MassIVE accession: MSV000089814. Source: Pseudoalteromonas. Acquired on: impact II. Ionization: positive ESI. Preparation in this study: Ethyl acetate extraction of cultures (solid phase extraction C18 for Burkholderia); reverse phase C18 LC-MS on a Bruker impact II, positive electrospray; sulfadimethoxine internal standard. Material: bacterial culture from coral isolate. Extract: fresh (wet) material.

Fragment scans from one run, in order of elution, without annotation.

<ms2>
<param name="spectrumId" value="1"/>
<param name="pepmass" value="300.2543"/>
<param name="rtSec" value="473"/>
<mz>86.0966 107.0488 114.1280 115.1318 300.2522</mz>
<intensity>17 5 100 10 16</intensity>
</ms2>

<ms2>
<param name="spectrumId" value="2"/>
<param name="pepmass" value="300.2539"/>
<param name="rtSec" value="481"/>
<mz>86.0962 97.1014 114.1277 115.1306 300.2532</mz>
<intensity>10 4 100 7 14</intensity>
</ms2>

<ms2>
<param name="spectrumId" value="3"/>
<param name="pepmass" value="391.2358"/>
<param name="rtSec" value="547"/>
<mz>86.0964 93.0690 95.0852 97.0643 110.0714 114.1279 136.0620 137.0460 156.0774 373.2235 391.2339</mz>
<intensity>5 4 4 4 29 16 81 100 12 8 48</intensity>
</ms2>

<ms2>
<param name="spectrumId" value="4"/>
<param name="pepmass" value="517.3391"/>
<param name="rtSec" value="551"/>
<mz>70.0654 97.1021 107.0853 110.0717 125.0953 166.0608 235.1193 236.1236 517.3373</mz>
<intensity>4 6 3 18 9 4 100 10 78</intensity>
</ms2>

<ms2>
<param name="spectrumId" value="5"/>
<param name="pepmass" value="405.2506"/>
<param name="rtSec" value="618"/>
<mz>79.0538 93.0701 95.0860 97.0647 109.1008 111.0802 121.1011 125.0608 136.0619 137.0458 138.0491 405.2497</mz>
<intensity>2 2 3 2 2 5 3 3 26 100 4 43</intensity>
</ms2>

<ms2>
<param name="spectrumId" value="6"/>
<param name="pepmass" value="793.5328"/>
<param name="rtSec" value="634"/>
<mz>136.0616 137.0452 137.0638 251.2000 418.2808 419.2832 420.2857</mz>
<intensity>55 3 4 4 100 25 3</intensity>
</ms2>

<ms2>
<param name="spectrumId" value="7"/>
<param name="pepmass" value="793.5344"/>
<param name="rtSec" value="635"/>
<mz>136.0617 137.0460 137.0635 251.2013 418.2810 419.2831 420.2867</mz>
<intensity>54 3 4 4 100 26 3</intensity>
</ms2>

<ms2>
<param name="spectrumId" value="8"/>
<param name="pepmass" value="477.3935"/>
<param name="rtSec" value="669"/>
<mz>81.0698 86.0970 95.0851 105.0695 107.0861 109.1011 121.1009 123.1158 135.1166 477.3935</mz>
<intensity>14 5 16 6 7 13 6 9 6 100</intensity>
</ms2>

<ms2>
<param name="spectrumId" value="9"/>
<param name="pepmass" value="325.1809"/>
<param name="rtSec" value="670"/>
<mz>128.0707 185.0705 323.2194 325.1801</mz>
<intensity>4 4 18 100</intensity>
</ms2>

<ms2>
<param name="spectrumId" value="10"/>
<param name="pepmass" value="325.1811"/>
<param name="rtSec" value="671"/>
<mz>128.0693 323.2175 325.1792</mz>
<intensity>2 16 100</intensity>
</ms2>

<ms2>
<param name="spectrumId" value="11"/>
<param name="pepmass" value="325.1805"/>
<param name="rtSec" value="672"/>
<mz>128.0707 185.0705 323.2190 325.1799</mz>
<intensity>2 2 15 100</intensity>
</ms2>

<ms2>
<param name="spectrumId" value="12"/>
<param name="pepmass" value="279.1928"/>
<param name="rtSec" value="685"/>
<mz>95.0860 261.1823 279.1928</mz>
<intensity>3 14 100</intensity>
</ms2>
